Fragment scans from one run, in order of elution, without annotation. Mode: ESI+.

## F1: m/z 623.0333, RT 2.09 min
| mz | abundance |
| --- | --- |
| 623.0312 | 1.00 |
| 540.0068 | 0.82 |
| 477.9902 | 0.47 |
| 393.9718 | 0.44 |
| 475.9955 | 0.32 |
| 558.0184 | 0.29 |
| 415.9727 | 0.25 |
| 455.9883 | 0.24 |
| 413.9779 | 0.23 |
| 331.9545 | 0.22 |

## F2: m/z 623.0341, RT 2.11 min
| mz | abundance |
| --- | --- |
| 623.0317 | 1.00 |
| 540.0071 | 0.83 |
| 477.9897 | 0.44 |
| 393.9719 | 0.37 |
| 475.9934 | 0.35 |
| 455.9875 | 0.32 |
| 558.0167 | 0.31 |
| 413.9774 | 0.28 |
| 331.9546 | 0.28 |
| 415.9735 | 0.24 |

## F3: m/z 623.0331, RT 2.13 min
| mz | abundance |
| --- | --- |
| 623.0313 | 1.00 |
| 540.0067 | 0.75 |
| 477.9903 | 0.35 |
| 393.9702 | 0.35 |
| 475.9938 | 0.26 |
| 558.0162 | 0.25 |
| 455.9883 | 0.24 |
| 331.9533 | 0.22 |
| 413.9778 | 0.21 |
| 415.9725 | 0.20 |

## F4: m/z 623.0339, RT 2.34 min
| mz | abundance |
| --- | --- |
| 623.0314 | 1.00 |
| 540.0064 | 0.78 |
| 477.9890 | 0.43 |
| 393.9721 | 0.42 |
| 475.9955 | 0.32 |
| 558.0167 | 0.26 |
| 455.9875 | 0.25 |
| 413.9774 | 0.24 |
| 415.9741 | 0.20 |
| 331.9535 | 0.20 |

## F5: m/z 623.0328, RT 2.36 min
| mz | abundance |
| --- | --- |
| 623.0305 | 1.00 |
| 540.0078 | 0.69 |
| 477.9894 | 0.44 |
| 393.9711 | 0.43 |
| 475.9945 | 0.32 |
| 413.9774 | 0.31 |
| 558.0178 | 0.25 |
| 331.9539 | 0.25 |
| 415.9725 | 0.22 |
| 455.9881 | 0.21 |

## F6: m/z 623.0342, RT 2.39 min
| mz | abundance |
| --- | --- |
| 623.0308 | 1.00 |
| 540.0067 | 0.89 |
| 477.9901 | 0.45 |
| 393.9705 | 0.39 |
| 475.9935 | 0.32 |
| 455.9876 | 0.31 |
| 331.9546 | 0.30 |
| 558.0168 | 0.29 |
| 413.9789 | 0.26 |
| 415.9732 | 0.23 |

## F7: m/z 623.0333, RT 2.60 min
| mz | abundance |
| --- | --- |
| 623.0316 | 1.00 |
| 540.0055 | 0.69 |
| 393.9712 | 0.42 |
| 477.9908 | 0.38 |
| 475.9940 | 0.30 |
| 558.0160 | 0.30 |
| 331.9538 | 0.28 |
| 455.9877 | 0.26 |
| 413.9779 | 0.25 |
| 415.9719 | 0.19 |

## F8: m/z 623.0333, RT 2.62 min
| mz | abundance |
| --- | --- |
| 623.0310 | 1.00 |
| 540.0060 | 0.81 |
| 393.9718 | 0.46 |
| 477.9881 | 0.37 |
| 558.0162 | 0.35 |
| 475.9937 | 0.30 |
| 455.9873 | 0.28 |
| 331.9541 | 0.27 |
| 413.9768 | 0.21 |
| 415.9728 | 0.19 |

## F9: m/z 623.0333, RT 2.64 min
| mz | abundance |
| --- | --- |
| 623.0308 | 1.00 |
| 540.0061 | 0.89 |
| 477.9909 | 0.51 |
| 393.9702 | 0.50 |
| 475.9931 | 0.35 |
| 558.0177 | 0.35 |
| 331.9537 | 0.32 |
| 455.9884 | 0.28 |
| 413.9782 | 0.26 |
| 415.9729 | 0.23 |

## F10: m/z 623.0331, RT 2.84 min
| mz | abundance |
| --- | --- |
| 623.0319 | 1.00 |
| 540.0070 | 0.96 |
| 477.9903 | 0.57 |
| 393.9706 | 0.46 |
| 455.9881 | 0.38 |
| 475.9944 | 0.34 |
| 558.0166 | 0.34 |
| 331.9545 | 0.32 |
| 413.9772 | 0.30 |
| 415.9738 | 0.28 |

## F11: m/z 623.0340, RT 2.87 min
| mz | abundance |
| --- | --- |
| 623.0331 | 1.00 |
| 540.0060 | 0.83 |
| 477.9889 | 0.48 |
| 475.9934 | 0.39 |
| 393.9710 | 0.37 |
| 455.9883 | 0.29 |
| 331.9535 | 0.28 |
| 558.0174 | 0.26 |
| 413.9787 | 0.24 |
| 415.9744 | 0.20 |

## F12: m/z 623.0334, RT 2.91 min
| mz | abundance |
| --- | --- |
| 623.0322 | 1.00 |
| 540.0067 | 0.73 |
| 393.9712 | 0.38 |
| 477.9915 | 0.36 |
| 475.9944 | 0.29 |
| 558.0179 | 0.28 |
| 455.9895 | 0.26 |
| 331.9543 | 0.26 |
| 413.9755 | 0.26 |
| 415.9738 | 0.20 |

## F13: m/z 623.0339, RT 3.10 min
| mz | abundance |
| --- | --- |
| 623.0300 | 1.00 |
| 540.0061 | 0.89 |
| 393.9714 | 0.46 |
| 477.9893 | 0.42 |
| 413.9771 | 0.32 |
| 558.0156 | 0.31 |
| 415.9718 | 0.29 |
| 475.9937 | 0.28 |
| 331.9538 | 0.27 |
| 455.9873 | 0.26 |

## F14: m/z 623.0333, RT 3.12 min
| mz | abundance |
| --- | --- |
| 623.0305 | 1.00 |
| 540.0068 | 0.72 |
| 477.9897 | 0.45 |
| 393.9720 | 0.43 |
| 475.9945 | 0.32 |
| 558.0183 | 0.30 |
| 455.9870 | 0.28 |
| 413.9768 | 0.26 |
| 331.9546 | 0.25 |
| 351.9608 | 0.20 |

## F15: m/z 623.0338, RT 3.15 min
| mz | abundance |
| --- | --- |
| 623.0311 | 1.00 |
| 540.0062 | 0.67 |
| 477.9897 | 0.36 |
| 393.9708 | 0.33 |
| 455.9879 | 0.28 |
| 475.9944 | 0.27 |
| 558.0168 | 0.25 |
| 331.9532 | 0.24 |
| 413.9776 | 0.24 |
| 351.9605 | 0.17 |

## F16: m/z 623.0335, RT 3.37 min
| mz | abundance |
| --- | --- |
| 623.0314 | 1.00 |
| 540.0056 | 0.88 |
| 393.9704 | 0.42 |
| 477.9901 | 0.39 |
| 475.9948 | 0.37 |
| 413.9768 | 0.30 |
| 331.9541 | 0.30 |
| 558.0182 | 0.28 |
| 455.9890 | 0.28 |
| 415.9711 | 0.23 |

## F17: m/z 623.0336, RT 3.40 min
| mz | abundance |
| --- | --- |
| 623.0320 | 1.00 |
| 540.0067 | 0.75 |
| 477.9899 | 0.41 |
| 393.9713 | 0.37 |
| 475.9926 | 0.33 |
| 558.0168 | 0.29 |
| 413.9768 | 0.28 |
| 331.9547 | 0.26 |
| 455.9885 | 0.26 |
| 415.9724 | 0.19 |

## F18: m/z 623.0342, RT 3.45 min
| mz | abundance |
| --- | --- |
| 623.0311 | 1.00 |
| 540.0053 | 0.77 |
| 477.9883 | 0.41 |
| 393.9706 | 0.41 |
| 475.9916 | 0.34 |
| 455.9875 | 0.29 |
| 413.9761 | 0.29 |
| 331.9533 | 0.28 |
| 558.0167 | 0.27 |
| 415.9714 | 0.21 |

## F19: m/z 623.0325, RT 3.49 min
| mz | abundance |
| --- | --- |
| 623.0317 | 1.00 |
| 540.0068 | 0.85 |
| 393.9716 | 0.44 |
| 477.9884 | 0.42 |
| 455.9873 | 0.35 |
| 475.9949 | 0.33 |
| 558.0161 | 0.30 |
| 413.9766 | 0.26 |
| 331.9553 | 0.24 |
| 415.9713 | 0.19 |

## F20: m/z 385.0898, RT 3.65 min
| mz | abundance |
| --- | --- |
| 270.0255 | 1.00 |
| 224.0197 | 0.45 |
| 385.0898 | 0.22 |
| 271.0285 | 0.14 |
| 197.1289 | 0.08 |
| 169.1319 | 0.08 |
| 225.0260 | 0.06 |
| 195.9897 | 0.06 |
| 86.0957 | 0.06 |
| 84.0810 | 0.04 |

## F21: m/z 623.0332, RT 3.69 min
| mz | abundance |
| --- | --- |
| 623.0329 | 1.00 |
| 540.0074 | 0.76 |
| 477.9896 | 0.46 |
| 393.9711 | 0.38 |
| 475.9949 | 0.32 |
| 455.9866 | 0.29 |
| 413.9771 | 0.28 |
| 558.0171 | 0.27 |
| 331.9535 | 0.23 |
| 351.9608 | 0.19 |

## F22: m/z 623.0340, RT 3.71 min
| mz | abundance |
| --- | --- |
| 623.0302 | 1.00 |
| 540.0054 | 0.83 |
| 477.9894 | 0.38 |
| 393.9703 | 0.34 |
| 475.9924 | 0.27 |
| 413.9763 | 0.24 |
| 558.0178 | 0.24 |
| 331.9531 | 0.23 |
| 455.9879 | 0.22 |
| 351.9605 | 0.17 |

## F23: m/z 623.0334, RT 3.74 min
| mz | abundance |
| --- | --- |
| 623.0313 | 1.00 |
| 540.0059 | 0.71 |
| 393.9715 | 0.35 |
| 477.9889 | 0.34 |
| 475.9921 | 0.33 |
| 558.0164 | 0.30 |
| 413.9773 | 0.24 |
| 455.9865 | 0.22 |
| 415.9727 | 0.21 |
| 331.9535 | 0.19 |

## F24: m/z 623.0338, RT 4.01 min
| mz | abundance |
| --- | --- |
| 623.0311 | 1.00 |
| 540.0062 | 0.80 |
| 477.9896 | 0.46 |
| 393.9712 | 0.36 |
| 558.0172 | 0.30 |
| 475.9930 | 0.29 |
| 455.9883 | 0.28 |
| 413.9770 | 0.28 |
| 331.9536 | 0.24 |
| 415.9733 | 0.23 |

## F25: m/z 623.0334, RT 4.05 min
| mz | abundance |
| --- | --- |
| 623.0311 | 1.00 |
| 540.0057 | 0.69 |
| 393.9704 | 0.39 |
| 477.9895 | 0.39 |
| 558.0150 | 0.24 |
| 475.9952 | 0.24 |
| 331.9538 | 0.24 |
| 455.9887 | 0.24 |
| 413.9772 | 0.22 |
| 351.9610 | 0.22 |

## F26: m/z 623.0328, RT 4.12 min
| mz | abundance |
| --- | --- |
| 623.0312 | 1.00 |
| 540.0059 | 0.67 |
| 477.9883 | 0.35 |
| 393.9706 | 0.33 |
| 558.0193 | 0.25 |
| 455.9873 | 0.23 |
| 331.9546 | 0.22 |
| 413.9763 | 0.22 |
| 475.9943 | 0.21 |
| 415.9731 | 0.18 |

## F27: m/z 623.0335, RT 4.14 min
| mz | abundance |
| --- | --- |
| 623.0322 | 1.00 |
| 540.0064 | 0.74 |
| 393.9709 | 0.40 |
| 477.9896 | 0.30 |
| 558.0180 | 0.27 |
| 475.9923 | 0.26 |
| 413.9789 | 0.24 |
| 455.9896 | 0.23 |
| 415.9732 | 0.23 |
| 331.9546 | 0.23 |

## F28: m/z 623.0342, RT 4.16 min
| mz | abundance |
| --- | --- |
| 623.0314 | 1.00 |
| 540.0064 | 0.78 |
| 477.9900 | 0.44 |
| 393.9705 | 0.34 |
| 475.9939 | 0.34 |
| 558.0162 | 0.31 |
| 455.9879 | 0.30 |
| 413.9770 | 0.25 |
| 331.9557 | 0.22 |
| 415.9722 | 0.20 |

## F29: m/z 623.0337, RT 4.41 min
| mz | abundance |
| --- | --- |
| 623.0306 | 1.00 |
| 540.0046 | 0.96 |
| 477.9893 | 0.54 |
| 393.9707 | 0.49 |
| 558.0167 | 0.38 |
| 413.9768 | 0.36 |
| 455.9870 | 0.31 |
| 475.9936 | 0.29 |
| 331.9539 | 0.27 |
| 351.9605 | 0.25 |

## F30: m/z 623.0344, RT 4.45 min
| mz | abundance |
| --- | --- |
| 623.0318 | 1.00 |
| 540.0063 | 0.74 |
| 477.9905 | 0.44 |
| 393.9720 | 0.39 |
| 413.9771 | 0.28 |
| 475.9968 | 0.26 |
| 331.9547 | 0.26 |
| 558.0162 | 0.25 |
| 455.9870 | 0.25 |
| 415.9753 | 0.17 |

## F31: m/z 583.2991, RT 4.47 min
| mz | abundance |
| --- | --- |
| 232.1182 | 1.00 |
| 159.1136 | 0.14 |
| 233.1220 | 0.10 |
| 352.1869 | 0.07 |
| 214.1088 | 0.05 |
| 172.0978 | 0.05 |
| 104.0705 | 0.05 |
| 187.1080 | 0.04 |
| 128.0714 | 0.04 |
| 111.0445 | 0.04 |

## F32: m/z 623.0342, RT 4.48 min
| mz | abundance |
| --- | --- |
| 623.0319 | 1.00 |
| 540.0059 | 0.78 |
| 477.9904 | 0.43 |
| 393.9717 | 0.38 |
| 475.9946 | 0.28 |
| 558.0160 | 0.27 |
| 331.9530 | 0.27 |
| 415.9740 | 0.24 |
| 455.9862 | 0.23 |
| 413.9781 | 0.23 |

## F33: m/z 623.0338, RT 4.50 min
| mz | abundance |
| --- | --- |
| 623.0303 | 1.00 |
| 540.0058 | 0.69 |
| 477.9894 | 0.39 |
| 393.9714 | 0.33 |
| 475.9948 | 0.28 |
| 331.9547 | 0.28 |
| 558.0168 | 0.25 |
| 455.9890 | 0.23 |
| 413.9786 | 0.22 |
| 415.9728 | 0.16 |

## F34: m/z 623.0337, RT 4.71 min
| mz | abundance |
| --- | --- |
| 623.0304 | 1.00 |
| 540.0066 | 0.72 |
| 477.9895 | 0.45 |
| 393.9722 | 0.39 |
| 558.0151 | 0.35 |
| 455.9886 | 0.30 |
| 475.9945 | 0.29 |
| 415.9727 | 0.26 |
| 331.9542 | 0.26 |
| 413.9776 | 0.24 |

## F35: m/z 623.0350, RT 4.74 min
| mz | abundance |
| --- | --- |
| 623.0309 | 1.00 |
| 540.0052 | 0.77 |
| 477.9904 | 0.44 |
| 393.9708 | 0.32 |
| 455.9865 | 0.32 |
| 475.9947 | 0.30 |
| 558.0159 | 0.24 |
| 413.9759 | 0.22 |
| 331.9542 | 0.21 |
| 415.9708 | 0.19 |

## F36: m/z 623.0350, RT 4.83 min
| mz | abundance |
| --- | --- |
| 623.0309 | 1.00 |
| 540.0071 | 0.75 |
| 477.9892 | 0.42 |
| 393.9702 | 0.35 |
| 475.9930 | 0.31 |
| 558.0175 | 0.31 |
| 455.9861 | 0.27 |
| 331.9548 | 0.25 |
| 413.9782 | 0.24 |
| 415.9718 | 0.23 |

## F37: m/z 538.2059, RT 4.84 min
| mz | abundance |
| --- | --- |
| 297.1348 | 1.00 |
| 325.1297 | 0.82 |
| 280.1085 | 0.66 |
| 262.0982 | 0.39 |
| 538.2041 | 0.35 |
| 279.1247 | 0.34 |
| 298.1371 | 0.19 |
| 130.0648 | 0.19 |
| 326.1322 | 0.19 |
| 281.1112 | 0.11 |

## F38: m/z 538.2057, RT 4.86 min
| mz | abundance |
| --- | --- |
| 297.1345 | 1.00 |
| 280.1083 | 0.65 |
| 325.1295 | 0.60 |
| 262.0982 | 0.37 |
| 279.1250 | 0.36 |
| 538.2049 | 0.31 |
| 130.0651 | 0.19 |
| 298.1382 | 0.17 |
| 139.0505 | 0.14 |
| 281.1114 | 0.13 |

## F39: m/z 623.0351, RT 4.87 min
| mz | abundance |
| --- | --- |
| 623.0304 | 1.00 |
| 540.0051 | 0.73 |
| 477.9910 | 0.38 |
| 558.0176 | 0.31 |
| 393.9703 | 0.29 |
| 455.9874 | 0.26 |
| 475.9932 | 0.24 |
| 331.9547 | 0.21 |
| 413.9786 | 0.20 |
| 415.9711 | 0.20 |

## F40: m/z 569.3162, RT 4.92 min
| mz | abundance |
| --- | --- |
| 569.3138 | 1.00 |
| 286.0201 | 0.48 |
| 240.0123 | 0.09 |
| 84.0805 | 0.05 |

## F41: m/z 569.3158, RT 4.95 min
| mz | abundance |
| --- | --- |
| 569.3136 | 1.00 |
| 286.0202 | 0.23 |
| 240.0142 | 0.05 |
| 84.0810 | 0.03 |
| 86.0965 | 0.02 |

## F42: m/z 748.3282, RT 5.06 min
| mz | abundance |
| --- | --- |
| 748.3236 | 1.00 |
| 226.1184 | 0.61 |
| 209.0923 | 0.31 |
| 196.1089 | 0.30 |
| 254.1135 | 0.20 |
| 449.2155 | 0.16 |
| 255.0982 | 0.14 |
| 280.1658 | 0.14 |
| 308.1598 | 0.14 |
| 128.1072 | 0.13 |

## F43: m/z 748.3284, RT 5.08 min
| mz | abundance |
| --- | --- |
| 748.3245 | 1.00 |
| 226.1187 | 0.55 |
| 196.1079 | 0.30 |
| 209.0921 | 0.29 |
| 255.0976 | 0.20 |
| 254.1135 | 0.20 |
| 449.2145 | 0.15 |
| 280.1662 | 0.14 |
| 153.0663 | 0.13 |
| 308.1598 | 0.13 |

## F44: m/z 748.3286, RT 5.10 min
| mz | abundance |
| --- | --- |
| 748.3256 | 1.00 |
| 226.1185 | 0.60 |
| 209.0925 | 0.31 |
| 196.1082 | 0.29 |
| 449.2140 | 0.19 |
| 254.1136 | 0.19 |
| 255.0981 | 0.19 |
| 280.1661 | 0.17 |
| 153.0664 | 0.17 |
| 308.1611 | 0.14 |

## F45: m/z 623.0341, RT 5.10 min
| mz | abundance |
| --- | --- |
| 623.0312 | 1.00 |
| 540.0059 | 0.66 |
| 477.9878 | 0.43 |
| 393.9706 | 0.35 |
| 455.9872 | 0.30 |
| 475.9934 | 0.28 |
| 413.9745 | 0.24 |
| 558.0179 | 0.24 |
| 331.9539 | 0.20 |
| 415.9723 | 0.19 |

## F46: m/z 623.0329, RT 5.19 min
| mz | abundance |
| --- | --- |
| 623.0317 | 1.00 |
| 540.0057 | 0.66 |
| 477.9894 | 0.44 |
| 393.9712 | 0.34 |
| 558.0148 | 0.29 |
| 475.9941 | 0.29 |
| 413.9779 | 0.24 |
| 415.9722 | 0.24 |
| 455.9864 | 0.21 |
| 331.9539 | 0.20 |

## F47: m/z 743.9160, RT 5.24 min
| mz | abundance |
| --- | --- |
| 743.9131 | 1.00 |
| 129.1028 | 0.33 |
| 578.3089 | 0.11 |
| 578.8105 | 0.07 |
| 84.0807 | 0.06 |
| 634.8493 | 0.04 |
| 219.1339 | 0.03 |

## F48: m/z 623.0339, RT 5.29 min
| mz | abundance |
| --- | --- |
| 623.0306 | 1.00 |
| 540.0056 | 0.70 |
| 477.9904 | 0.44 |
| 393.9709 | 0.40 |
| 475.9938 | 0.31 |
| 331.9537 | 0.27 |
| 558.0175 | 0.26 |
| 455.9866 | 0.26 |
| 413.9748 | 0.24 |
| 289.9431 | 0.21 |

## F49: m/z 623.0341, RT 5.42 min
| mz | abundance |
| --- | --- |
| 623.0326 | 1.00 |
| 540.0062 | 0.76 |
| 393.9707 | 0.43 |
| 477.9894 | 0.38 |
| 331.9542 | 0.27 |
| 558.0148 | 0.25 |
| 475.9926 | 0.23 |
| 413.9782 | 0.23 |
| 415.9720 | 0.22 |
| 455.9882 | 0.19 |

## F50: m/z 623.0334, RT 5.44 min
| mz | abundance |
| --- | --- |
| 623.0316 | 1.00 |
| 540.0068 | 0.77 |
| 477.9896 | 0.41 |
| 393.9705 | 0.37 |
| 331.9539 | 0.27 |
| 413.9764 | 0.26 |
| 475.9953 | 0.25 |
| 558.0172 | 0.24 |
| 455.9891 | 0.22 |
| 351.9614 | 0.19 |

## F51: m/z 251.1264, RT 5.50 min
| mz | abundance |
| --- | --- |
| 251.1260 | 1.00 |
| 202.0500 | 0.05 |

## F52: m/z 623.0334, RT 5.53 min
| mz | abundance |
| --- | --- |
| 623.0305 | 1.00 |
| 540.0053 | 0.77 |
| 477.9889 | 0.39 |
| 393.9713 | 0.35 |
| 475.9923 | 0.26 |
| 413.9780 | 0.24 |
| 455.9875 | 0.23 |
| 558.0175 | 0.22 |
| 331.9545 | 0.20 |
| 351.9606 | 0.18 |

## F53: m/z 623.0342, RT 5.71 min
| mz | abundance |
| --- | --- |
| 623.0309 | 1.00 |
| 540.0064 | 0.63 |
| 393.9713 | 0.35 |
| 477.9888 | 0.35 |
| 558.0157 | 0.30 |
| 475.9939 | 0.28 |
| 331.9551 | 0.21 |
| 455.9887 | 0.20 |
| 415.9743 | 0.19 |
| 413.9774 | 0.17 |

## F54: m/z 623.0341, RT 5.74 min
| mz | abundance |
| --- | --- |
| 623.0314 | 1.00 |
| 540.0064 | 0.62 |
| 393.9704 | 0.32 |
| 455.9880 | 0.31 |
| 477.9890 | 0.31 |
| 558.0162 | 0.30 |
| 475.9938 | 0.27 |
| 413.9789 | 0.25 |
| 331.9552 | 0.18 |
| 415.9729 | 0.17 |

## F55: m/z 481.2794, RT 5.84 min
| mz | abundance |
| --- | --- |
| 251.1257 | 1.00 |
| 253.1411 | 0.23 |
| 252.1297 | 0.18 |

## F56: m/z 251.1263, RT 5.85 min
| mz | abundance |
| --- | --- |
| 251.1261 | 1.00 |
| 202.0491 | 0.02 |

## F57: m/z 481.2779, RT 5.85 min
| mz | abundance |
| --- | --- |
| 251.1258 | 1.00 |
| 253.1413 | 0.40 |
| 252.1297 | 0.15 |

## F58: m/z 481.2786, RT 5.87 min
| mz | abundance |
| --- | --- |
| 251.1256 | 1.00 |
| 253.1412 | 0.42 |
| 252.1297 | 0.14 |

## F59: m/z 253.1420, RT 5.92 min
| mz | abundance |
| --- | --- |
| 253.1411 | 1.00 |
| 251.1256 | 0.14 |

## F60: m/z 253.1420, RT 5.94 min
| mz | abundance |
| --- | --- |
| 253.1414 | 1.00 |
| 251.1254 | 0.13 |

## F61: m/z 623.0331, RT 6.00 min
| mz | abundance |
| --- | --- |
| 623.0312 | 1.00 |
| 540.0059 | 0.81 |
| 393.9708 | 0.46 |
| 477.9905 | 0.42 |
| 558.0164 | 0.33 |
| 455.9899 | 0.30 |
| 475.9948 | 0.30 |
| 413.9763 | 0.30 |
| 331.9545 | 0.29 |
| 351.9612 | 0.22 |

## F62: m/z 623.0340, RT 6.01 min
| mz | abundance |
| --- | --- |
| 623.0321 | 1.00 |
| 540.0070 | 0.70 |
| 393.9709 | 0.37 |
| 477.9894 | 0.34 |
| 331.9551 | 0.29 |
| 455.9882 | 0.28 |
| 413.9780 | 0.24 |
| 475.9938 | 0.24 |
| 558.0172 | 0.22 |
| 289.9447 | 0.18 |

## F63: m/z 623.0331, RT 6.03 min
| mz | abundance |
| --- | --- |
| 623.0309 | 1.00 |
| 540.0066 | 0.66 |
| 477.9897 | 0.38 |
| 393.9700 | 0.35 |
| 475.9944 | 0.27 |
| 413.9764 | 0.25 |
| 455.9887 | 0.23 |
| 558.0167 | 0.23 |
| 415.9732 | 0.19 |
| 331.9536 | 0.18 |

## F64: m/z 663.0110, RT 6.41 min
| mz | abundance |
| --- | --- |
| 332.0083 | 1.00 |
| 286.0028 | 0.65 |
| 313.9976 | 0.57 |
| 333.0111 | 0.13 |
| 334.0051 | 0.11 |
| 287.0053 | 0.10 |
| 243.9927 | 0.09 |
| 315.0012 | 0.08 |
| 315.9928 | 0.06 |
| 287.9977 | 0.06 |

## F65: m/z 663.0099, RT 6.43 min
| mz | abundance |
| --- | --- |
| 332.0080 | 1.00 |
| 286.0027 | 0.63 |
| 313.9978 | 0.54 |
| 333.0113 | 0.13 |
| 334.0051 | 0.10 |
| 315.0012 | 0.09 |
| 243.9928 | 0.08 |
| 287.0058 | 0.08 |
| 287.9983 | 0.07 |
| 271.9877 | 0.05 |

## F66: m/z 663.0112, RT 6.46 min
| mz | abundance |
| --- | --- |
| 332.0082 | 1.00 |
| 286.0032 | 0.75 |
| 313.9977 | 0.38 |
| 333.0115 | 0.14 |
| 334.0052 | 0.11 |
| 243.9931 | 0.10 |
| 287.0054 | 0.09 |
| 287.9995 | 0.06 |
| 315.0012 | 0.06 |
| 315.9945 | 0.04 |

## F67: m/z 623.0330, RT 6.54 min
| mz | abundance |
| --- | --- |
| 623.0297 | 1.00 |
| 540.0063 | 0.76 |
| 393.9713 | 0.47 |
| 477.9884 | 0.40 |
| 331.9545 | 0.34 |
| 558.0175 | 0.33 |
| 475.9943 | 0.31 |
| 413.9770 | 0.29 |
| 455.9869 | 0.28 |
| 351.9613 | 0.19 |

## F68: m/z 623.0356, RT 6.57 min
| mz | abundance |
| --- | --- |
| 623.0318 | 1.00 |
| 540.0054 | 0.75 |
| 477.9895 | 0.46 |
| 393.9707 | 0.42 |
| 475.9935 | 0.29 |
| 558.0147 | 0.28 |
| 413.9788 | 0.25 |
| 455.9865 | 0.25 |
| 331.9541 | 0.23 |
| 351.9623 | 0.19 |

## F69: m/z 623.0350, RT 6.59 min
| mz | abundance |
| --- | --- |
| 623.0309 | 1.00 |
| 540.0056 | 0.84 |
| 477.9894 | 0.44 |
| 393.9713 | 0.39 |
| 558.0182 | 0.33 |
| 475.9942 | 0.32 |
| 455.9890 | 0.29 |
| 413.9774 | 0.27 |
| 331.9538 | 0.21 |
| 289.9431 | 0.20 |

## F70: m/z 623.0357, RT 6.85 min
| mz | abundance |
| --- | --- |
| 623.0320 | 1.00 |
| 540.0058 | 0.76 |
| 393.9706 | 0.44 |
| 558.0176 | 0.37 |
| 477.9887 | 0.35 |
| 475.9933 | 0.27 |
| 415.9727 | 0.27 |
| 331.9547 | 0.25 |
| 455.9888 | 0.25 |
| 413.9781 | 0.23 |

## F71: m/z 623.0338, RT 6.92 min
| mz | abundance |
| --- | --- |
| 623.0311 | 1.00 |
| 540.0051 | 0.84 |
| 477.9891 | 0.41 |
| 393.9706 | 0.34 |
| 331.9542 | 0.26 |
| 558.0159 | 0.26 |
| 475.9933 | 0.24 |
| 413.9769 | 0.24 |
| 455.9879 | 0.22 |
| 351.9596 | 0.17 |

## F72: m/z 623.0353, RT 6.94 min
| mz | abundance |
| --- | --- |
| 623.0303 | 1.00 |
| 540.0057 | 0.83 |
| 477.9893 | 0.50 |
| 393.9707 | 0.47 |
| 331.9533 | 0.39 |
| 475.9922 | 0.31 |
| 415.9730 | 0.30 |
| 455.9878 | 0.29 |
| 558.0170 | 0.29 |
| 413.9776 | 0.24 |

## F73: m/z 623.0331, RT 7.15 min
| mz | abundance |
| --- | --- |
| 623.0308 | 1.00 |
| 540.0056 | 0.70 |
| 477.9902 | 0.44 |
| 393.9702 | 0.41 |
| 475.9938 | 0.31 |
| 558.0167 | 0.25 |
| 455.9883 | 0.25 |
| 415.9732 | 0.22 |
| 413.9757 | 0.21 |
| 331.9541 | 0.18 |

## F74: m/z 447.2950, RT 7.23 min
| mz | abundance |
| --- | --- |
| 447.2924 | 1.00 |
| 137.0466 | 0.12 |
| 354.0364 | 0.03 |

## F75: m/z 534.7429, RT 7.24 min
| mz | abundance |
| --- | --- |
| 279.1571 | 1.00 |
| 209.0926 | 0.18 |
| 281.1721 | 0.16 |
| 280.1602 | 0.15 |
| 236.1399 | 0.07 |
| 483.2268 | 0.06 |
| 196.1082 | 0.06 |
| 277.1423 | 0.05 |
| 226.1190 | 0.05 |

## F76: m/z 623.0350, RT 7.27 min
| mz | abundance |
| --- | --- |
| 623.0319 | 1.00 |
| 540.0049 | 0.69 |
| 477.9903 | 0.49 |
| 393.9710 | 0.47 |
| 475.9938 | 0.37 |
| 455.9880 | 0.29 |
| 558.0150 | 0.28 |
| 331.9542 | 0.26 |
| 289.9439 | 0.24 |
| 413.9784 | 0.24 |

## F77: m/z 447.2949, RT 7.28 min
| mz | abundance |
| --- | --- |
| 447.2930 | 1.00 |
| 137.0466 | 0.11 |
| 354.0388 | 0.09 |
| 136.0628 | 0.04 |

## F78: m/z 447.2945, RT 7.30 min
| mz | abundance |
| --- | --- |
| 447.2927 | 1.00 |
| 137.0460 | 0.16 |
| 354.0374 | 0.10 |
| 136.0634 | 0.07 |
| 387.0144 | 0.06 |
| 402.0399 | 0.05 |

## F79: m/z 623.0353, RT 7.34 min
| mz | abundance |
| --- | --- |
| 623.0319 | 1.00 |
| 540.0066 | 0.74 |
| 393.9711 | 0.42 |
| 477.9888 | 0.36 |
| 475.9962 | 0.30 |
| 558.0156 | 0.26 |
| 455.9882 | 0.26 |
| 331.9544 | 0.24 |
| 413.9784 | 0.23 |
| 415.9721 | 0.16 |

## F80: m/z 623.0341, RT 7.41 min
| mz | abundance |
| --- | --- |
| 623.0302 | 1.00 |
| 540.0068 | 0.74 |
| 393.9710 | 0.39 |
| 477.9896 | 0.36 |
| 475.9942 | 0.34 |
| 331.9544 | 0.31 |
| 558.0184 | 0.30 |
| 455.9872 | 0.28 |
| 415.9748 | 0.28 |
| 289.9449 | 0.24 |

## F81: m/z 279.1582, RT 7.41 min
| mz | abundance |
| --- | --- |
| 279.1564 | 1.00 |
| 95.0860 | 0.01 |
| 149.0244 | 0.01 |
| 81.0706 | 0.01 |
| 93.0692 | 0.01 |
| 109.1016 | 0.01 |

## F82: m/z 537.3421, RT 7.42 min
| mz | abundance |
| --- | --- |
| 279.1571 | 1.00 |
| 281.1725 | 0.31 |
| 280.1604 | 0.19 |

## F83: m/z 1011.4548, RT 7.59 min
| mz | abundance |
| --- | --- |
| 1011.4517 | 1.00 |
| 254.1148 | 0.36 |
| 449.2151 | 0.33 |
| 226.1188 | 0.26 |
| 209.0927 | 0.20 |
| 477.2090 | 0.11 |
| 196.1085 | 0.10 |
| 308.1610 | 0.10 |
| 236.1039 | 0.09 |
| 224.1040 | 0.09 |

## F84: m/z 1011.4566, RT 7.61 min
| mz | abundance |
| --- | --- |
| 1011.4495 | 1.00 |
| 449.2150 | 0.34 |
| 254.1137 | 0.32 |
| 226.1194 | 0.26 |
| 209.0928 | 0.20 |
| 477.2087 | 0.11 |
| 236.1033 | 0.11 |
| 308.1615 | 0.10 |
| 196.1089 | 0.09 |
| 224.1036 | 0.08 |

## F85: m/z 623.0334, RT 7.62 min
| mz | abundance |
| --- | --- |
| 623.0311 | 1.00 |
| 540.0063 | 0.77 |
| 393.9704 | 0.37 |
| 477.9892 | 0.36 |
| 475.9937 | 0.32 |
| 558.0192 | 0.26 |
| 455.9878 | 0.23 |
| 331.9537 | 0.21 |
| 413.9769 | 0.17 |
| 415.9710 | 0.16 |

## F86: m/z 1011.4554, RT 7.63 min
| mz | abundance |
| --- | --- |
| 1011.4501 | 1.00 |
| 254.1140 | 0.41 |
| 449.2141 | 0.35 |
| 226.1193 | 0.30 |
| 209.0923 | 0.25 |
| 477.2086 | 0.11 |
| 196.1096 | 0.10 |
| 236.1043 | 0.10 |
| 308.1614 | 0.10 |
| 224.1034 | 0.09 |

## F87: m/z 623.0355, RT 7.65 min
| mz | abundance |
| --- | --- |
| 623.0311 | 1.00 |
| 540.0059 | 0.64 |
| 477.9905 | 0.44 |
| 393.9717 | 0.34 |
| 475.9943 | 0.29 |
| 455.9854 | 0.22 |
| 558.0180 | 0.22 |
| 331.9543 | 0.21 |
| 413.9772 | 0.21 |
| 415.9726 | 0.19 |

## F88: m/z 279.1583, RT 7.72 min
| mz | abundance |
| --- | --- |
| 279.1569 | 1.00 |
| 149.0239 | 0.12 |
| 109.1016 | 0.05 |
| 95.0855 | 0.04 |
| 81.0703 | 0.03 |
| 93.0700 | 0.03 |

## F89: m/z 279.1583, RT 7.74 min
| mz | abundance |
| --- | --- |
| 279.1573 | 1.00 |
| 149.0233 | 0.10 |
| 95.0858 | 0.04 |
| 81.0703 | 0.04 |
| 109.1016 | 0.03 |

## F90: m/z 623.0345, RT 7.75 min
| mz | abundance |
| --- | --- |
| 623.0294 | 1.00 |
| 540.0062 | 0.67 |
| 477.9889 | 0.43 |
| 558.0169 | 0.33 |
| 455.9868 | 0.33 |
| 393.9703 | 0.30 |
| 331.9543 | 0.26 |
| 475.9921 | 0.25 |
| 415.9731 | 0.24 |
| 413.9764 | 0.21 |

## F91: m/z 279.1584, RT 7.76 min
| mz | abundance |
| --- | --- |
| 279.1569 | 1.00 |
| 149.0236 | 0.12 |
| 277.1793 | 0.05 |
| 277.2163 | 0.04 |
| 109.1023 | 0.04 |
| 95.0866 | 0.03 |

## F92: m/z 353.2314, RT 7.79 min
| mz | abundance |
| --- | --- |
| 353.2303 | 1.00 |
| 351.2140 | 0.22 |
| 146.0242 | 0.04 |

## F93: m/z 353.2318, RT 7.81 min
| mz | abundance |
| --- | --- |
| 353.2303 | 1.00 |
| 351.2142 | 0.19 |
| 146.0240 | 0.03 |

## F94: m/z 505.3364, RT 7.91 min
| mz | abundance |
| --- | --- |
| 505.3348 | 1.00 |
| 281.1738 | 0.12 |
| 282.1765 | 0.04 |

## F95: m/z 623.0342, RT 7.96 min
| mz | abundance |
| --- | --- |
| 623.0322 | 1.00 |
| 540.0057 | 0.67 |
| 477.9886 | 0.40 |
| 393.9705 | 0.39 |
| 475.9924 | 0.26 |
| 558.0173 | 0.24 |
| 413.9776 | 0.23 |
| 455.9872 | 0.22 |
| 331.9554 | 0.22 |
| 351.9606 | 0.18 |

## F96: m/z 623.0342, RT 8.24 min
| mz | abundance |
| --- | --- |
| 623.0305 | 1.00 |
| 540.0065 | 0.67 |
| 477.9887 | 0.35 |
| 393.9701 | 0.32 |
| 455.9878 | 0.25 |
| 475.9957 | 0.25 |
| 558.0181 | 0.25 |
| 331.9549 | 0.23 |
| 413.9761 | 0.19 |
| 351.9607 | 0.16 |

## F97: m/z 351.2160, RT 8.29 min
| mz | abundance |
| --- | --- |
| 351.2141 | 1.00 |
| 349.1989 | 0.08 |
| 144.0445 | 0.07 |
| 236.0020 | 0.03 |

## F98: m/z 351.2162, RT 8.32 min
| mz | abundance |
| --- | --- |
| 351.2144 | 1.00 |
| 349.1971 | 0.06 |
| 144.0445 | 0.04 |

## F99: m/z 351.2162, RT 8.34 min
| mz | abundance |
| --- | --- |
| 351.2151 | 1.00 |
| 349.1988 | 0.08 |
| 144.0459 | 0.05 |

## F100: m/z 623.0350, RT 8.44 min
| mz | abundance |
| --- | --- |
| 623.0317 | 1.00 |
| 540.0060 | 0.70 |
| 477.9893 | 0.44 |
| 393.9732 | 0.43 |
| 455.9891 | 0.36 |
| 413.9770 | 0.29 |
| 331.9541 | 0.29 |
| 558.0181 | 0.28 |
| 475.9946 | 0.28 |
| 415.9732 | 0.26 |

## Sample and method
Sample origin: Burkholderia cenocepacia
Mass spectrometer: impact II
Genotype: wild type
Medium: synthetic CF sputum medium (SCFM2)
Method: positive mode, impact II
Strain: J2315
Title: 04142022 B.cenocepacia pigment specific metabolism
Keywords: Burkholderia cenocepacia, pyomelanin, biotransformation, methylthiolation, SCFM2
